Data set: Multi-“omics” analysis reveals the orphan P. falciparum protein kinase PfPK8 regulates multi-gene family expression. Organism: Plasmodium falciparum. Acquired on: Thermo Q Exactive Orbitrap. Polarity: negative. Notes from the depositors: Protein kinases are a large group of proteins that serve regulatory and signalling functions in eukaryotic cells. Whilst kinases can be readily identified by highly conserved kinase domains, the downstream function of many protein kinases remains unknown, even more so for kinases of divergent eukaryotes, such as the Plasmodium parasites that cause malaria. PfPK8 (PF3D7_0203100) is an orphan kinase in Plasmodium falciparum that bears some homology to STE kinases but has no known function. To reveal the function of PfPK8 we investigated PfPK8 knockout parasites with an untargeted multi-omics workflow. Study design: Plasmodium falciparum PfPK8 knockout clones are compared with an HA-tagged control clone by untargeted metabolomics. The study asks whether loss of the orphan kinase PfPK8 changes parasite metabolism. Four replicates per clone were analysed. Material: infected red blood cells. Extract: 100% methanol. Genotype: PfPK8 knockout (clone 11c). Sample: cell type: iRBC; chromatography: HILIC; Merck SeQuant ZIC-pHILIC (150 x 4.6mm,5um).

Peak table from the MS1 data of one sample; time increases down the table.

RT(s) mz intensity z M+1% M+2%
333 639.518 5.2e4 1 30 -
334 803.565 5.5e4 - - -
335 741.527 3.2e5 - - -
335 91.174 5.6e4 - - -
335 754.539 4.9e4 - - -
336 255.243 1.0e5 - - -
336 727.518 5.5e4 - - -
336 376.279 5.4e4 - - -
338 217.119 3.3e5 1 12 -
338 187.109 1.7e5 - - -
339 258.134 1.3e5 - - -
339 167.038 7.7e4 - - -
339 758.572 6.5e4 - - -
339 255.196 6.2e4 - - -
339 437.168 5.6e4 - - -
340 112.978 2.0e5 - - -
340 112.993 1.5e5 - - -
340 835.604 1.5e5 - - -
341 112.979 1.3e5 - - -
341 255.261 1.2e5 - - -
341 282.280 6.9e4 - - -
343 341.147 7.4e4 - - -
343 330.167 5.4e4 - - -
344 446.085 5.9e4 - - -
344 723.512 4.7e4 - - -
344 149.082 4.7e4 - - -
347 178.095 4.7e4 - - -
347 219.175 1.4e5 - - -
347 112.996 1.1e5 - - -
347 190.583 8.2e4 - - -
348 136.040 7.2e4 - - -
351 119.050 5.5e4 - - -
353 213.124 1.1e5 - - -
353 438.236 7.0e4 - - -
353 666.539 6.2e4 - - -
353 179.056 4.7e4 - - -
354 132.868 5.0e4 - - -
355 112.975 8.5e4 - - -
356 729.528 5.2e4 - - -
357 91.022 1.4e5 - - -
